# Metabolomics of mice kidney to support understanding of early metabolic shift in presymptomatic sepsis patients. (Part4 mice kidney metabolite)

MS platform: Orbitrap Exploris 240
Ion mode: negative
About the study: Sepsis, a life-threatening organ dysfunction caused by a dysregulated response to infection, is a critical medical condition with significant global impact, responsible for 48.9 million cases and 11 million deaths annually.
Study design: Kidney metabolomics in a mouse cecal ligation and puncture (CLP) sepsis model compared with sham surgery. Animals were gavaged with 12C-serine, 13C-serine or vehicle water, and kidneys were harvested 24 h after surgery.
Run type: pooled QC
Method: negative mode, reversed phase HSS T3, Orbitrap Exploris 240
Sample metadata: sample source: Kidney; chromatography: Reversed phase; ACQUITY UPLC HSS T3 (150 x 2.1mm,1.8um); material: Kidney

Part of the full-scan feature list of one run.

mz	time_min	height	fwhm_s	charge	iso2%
352.853	0.88	9.0e4	51	-	-
187.874	0.89	2.3e5	40	-	-
123.902	0.90	1.8e5	53	-	-
293.885	0.90	1.1e5	31	-	-
248.904	0.90	1.1e5	43	-	-
303.913	0.90	9.8e4	30	-	-
158.908	0.90	7.2e4	44	-	-
102.949	0.91	3.2e5	24	-	-
162.839	0.91	1.4e5	58	-	-
171.879	0.91	5.9e4	34	-	-
132.868	0.92	3.8e5	5	-	-
155.874	0.92	3.0e5	5	-	-
134.865	0.92	2.9e5	5	-	-
157.872	0.92	1.9e5	5	-	-
160.842	0.92	1.5e5	8	-	-
136.863	0.92	1.2e5	5	-	-
334.838	0.92	6.9e4	5	-	-
197.808	0.95	1.7e5	31	-	-
133.907	0.95	1.3e5	9	-	-
228.846	0.95	1.1e5	31	-	-
199.805	0.95	8.5e4	30	-	-
230.843	0.95	7.7e4	21	-	-
209.834	0.96	2.4e5	34	-	-
195.811	0.96	1.4e5	30	-	-
275.918	0.96	9.9e4	35	-	-
240.872	0.96	6.6e4	38	-	-
285.853	0.96	6.3e4	25	-	-
238.875	0.97	1.5e5	37	-	-
165.844	0.97	1.0e5	34	-	-
283.856	0.97	9.0e4	28	-	-
220.909	0.99	8.7e4	43	-	-
163.941	1.00	3.5e5	53	-	-
173.926	1.00	1.9e5	6	-	-
85.947	1.00	1.4e5	5	-	-
236.930	1.00	1.2e5	53	-	-
205.936	1.00	6.9e4	51	-	-
161.926	1.00	6.1e4	4	-	-
302.874	1.02	3.2e5	3	1	107
131.984	1.02	3.1e5	3	1	-
418.894	1.02	2.4e5	3	1	22
179.936	1.02	2.3e5	52	-	-
386.939	1.02	2.0e5	3	1	50
312.903	1.02	1.9e5	2	-	-
178.949	1.02	1.6e5	3	-	-
320.886	1.02	1.5e5	4	-	-
275.906	1.02	1.4e5	4	-	-
325.881	1.02	1.4e5	2	-	-
532.874	1.02	1.3e5	3	1	38
516.898	1.02	1.2e5	3	1	57
289.949	1.02	1.2e5	3	1	27
434.867	1.02	1.2e5	3	1	-
314.900	1.02	1.1e5	3	-	-
548.850	1.02	1.0e5	3	1	34
340.946	1.02	1.0e5	3	-	-
102.989	1.02	1.0e5	3	-	-
316.898	1.02	9.3e4	2	-	-
116.986	1.02	9.0e4	3	-	-
262.930	1.02	8.6e4	3	-	-
276.876	1.02	8.6e4	3	1	48
244.964	1.02	8.2e4	3	-	-
115.990	1.02	7.9e4	3	-	-
110.943	1.02	7.9e4	3	-	-
327.877	1.02	7.7e4	3	-	-
154.933	1.02	7.3e4	4	-	-
188.894	1.02	6.6e4	3	-	-
307.907	1.02	6.4e4	2	-	-
156.930	1.02	6.1e4	3	-	-
304.909	1.03	2.7e5	5	1	34
306.869	1.03	1.8e5	3	-	-
294.880	1.03	1.2e5	3	-	-
144.904	1.03	8.8e4	3	-	-
180.862	1.03	8.7e4	3	-	-
274.879	1.03	8.5e4	3	-	-
178.865	1.03	8.1e4	3	-	-
100.914	1.03	6.6e4	3	-	-
308.866	1.03	5.9e4	3	-	-
138.869	1.03	5.3e4	3	-	-
136.872	1.04	2.4e5	3	-	-
134.875	1.04	1.7e5	3	-	-
625.186	1.05	2.5e5	3	-	-
161.093	1.06	1.9e5	3	-	-
259.022	1.06	1.3e5	6	-	-
84.991	1.07	1.3e5	5	-	-
226.966	1.07	1.3e5	3	-	-
323.146	1.07	7.0e4	3	-	-
192.929	1.07	5.9e4	3	-	-
232.902	1.08	4.1e5	3	-	-
176.936	1.08	3.1e5	3	-	-
130.958	1.08	2.6e5	3	-	-
344.853	1.08	2.2e5	2	-	-
194.946	1.08	2.2e5	4	-	-
328.880	1.08	1.6e5	3	-	-
258.916	1.08	1.3e5	2	-	-
98.974	1.08	1.1e5	3	-	-
410.864	1.08	9.8e4	3	-	-
198.945	1.08	5.8e4	2	-	-
118.931	1.10	4.1e5	3	-	-
132.946	1.11	3.1e5	3	-	-
258.038	1.11	1.7e5	4	-	-
163.847	1.12	4.3e5	3	-	-
209.834	1.12	4.2e5	3	-	-
127.870	1.12	2.6e5	4	-	-
120.012	1.12	2.6e5	3	-	-
172.023	1.12	1.7e5	3	-	-
165.844	1.12	1.6e5	3	-	-
216.135	1.12	1.5e5	5	-	-
279.027	1.13	4.1e5	2	-	-
243.966	1.13	3.7e5	3	-	-
136.863	1.13	3.5e5	6	-	-
125.873	1.13	3.3e5	4	-	-
307.151	1.13	2.7e5	4	-	-
273.000	1.13	1.9e5	2	-	-
340.032	1.13	1.8e5	2	-	-
201.071	1.13	1.7e5	5	-	-
161.046	1.13	1.4e5	4	-	-
105.039	1.13	1.4e5	3	-	-
260.125	1.13	1.2e5	3	-	-
114.020	1.13	1.2e5	3	-	-
219.082	1.13	9.3e4	5	-	-
125.004	1.13	8.9e4	3	-	-
203.074	1.13	8.9e4	8	-	-
138.860	1.13	6.9e4	7	-	-
88.040	1.14	4.1e5	3	-	-
101.024	1.14	4.0e5	4	-	-
125.007	1.14	2.4e5	3	-	-
291.049	1.14	2.0e5	3	-	-
163.025	1.14	2.0e5	4	-	-
79.957	1.14	1.8e5	3	-	-
115.004	1.14	1.8e5	5	-	-
221.984	1.14	1.6e5	3	-	-
296.021	1.14	1.4e5	2	-	-
203.087	1.14	1.3e5	10	-	-
73.030	1.14	1.1e5	4	-	-
175.025	1.15	4.1e5	4	-	-
191.067	1.15	3.1e5	3	-	-
133.014	1.15	2.7e5	4	-	-
72.993	1.15	2.7e5	4	-	-
157.014	1.15	2.2e5	3	-	-
178.815	1.15	1.9e5	3	-	-
176.817	1.15	1.6e5	2	-	-
255.822	1.15	1.5e5	4	-	-
85.030	1.15	1.4e5	3	-	-
300.049	1.15	1.3e5	3	-	-
113.036	1.15	1.3e5	3	-	-
215.869	1.15	1.3e5	5	-	-
147.030	1.15	1.3e5	8	-	-
257.819	1.15	1.2e5	3	-	-
217.866	1.15	1.0e5	5	-	-
210.910	1.15	9.9e4	3	-	-
310.941	1.15	9.6e4	3	-	-
272.959	1.15	7.1e4	3	-	-
141.936	1.16	4.1e5	7	-	-
229.012	1.16	3.4e5	4	-	-
142.944	1.16	3.0e5	5	-	-
129.936	1.16	2.9e5	8	-	-
218.078	1.16	2.6e5	3	-	-
214.049	1.16	2.2e5	3	-	-
87.009	1.16	2.2e5	3	-	-
387.078	1.16	1.9e5	3	-	-
168.981	1.16	1.8e5	3	-	-
205.035	1.16	1.8e5	8	-	-
158.931	1.16	1.2e5	5	-	-
209.030	1.16	9.5e4	6	-	-
203.937	1.16	7.8e4	4	-	-
142.937	1.16	7.1e4	3	-	-
246.146	1.16	7.0e4	4	-	-
233.971	1.16	7.0e4	3	-	-
389.094	1.17	2.1e5	2	-	-
170.833	1.17	2.1e5	3	-	-
177.913	1.17	1.6e5	3	-	-
241.094	1.17	1.4e5	3	-	-
196.029	1.17	1.4e5	3	-	-
217.120	1.17	1.4e5	2	-	-
259.013	1.17	1.0e5	3	-	-
241.002	1.17	8.8e4	3	-	-
144.952	1.17	8.0e4	7	-	-
75.009	1.17	6.6e4	5	-	-
135.902	1.17	5.5e4	5	-	-
113.942	1.17	5.4e4	3	-	-
391.109	1.18	3.8e5	2	-	-
289.974	1.18	1.7e5	2	-	-
201.052	1.18	1.7e5	3	-	-
221.903	1.18	1.6e5	6	-	-
274.141	1.18	1.6e5	5	-	-
159.030	1.18	1.6e5	3	-	-
161.057	1.18	1.1e5	4	-	-
85.947	1.18	1.0e5	6	-	-
236.078	1.18	1.0e5	3	-	-
299.919	1.18	5.8e4	5	-	-
258.979	1.19	3.0e5	2	-	-
225.100	1.19	1.9e5	3	-	-
307.115	1.19	1.5e5	3	-	-
127.051	1.19	1.2e5	3	-	-
202.084	1.20	3.0e5	3	-	-
129.019	1.20	2.7e5	8	-	-
156.078	1.20	1.8e5	3	-	-
253.057	1.20	1.8e5	3	-	-
91.004	1.20	1.2e5	5	-	-
174.102	1.20	9.2e4	2	-	-
255.110	1.20	5.5e4	3	-	-
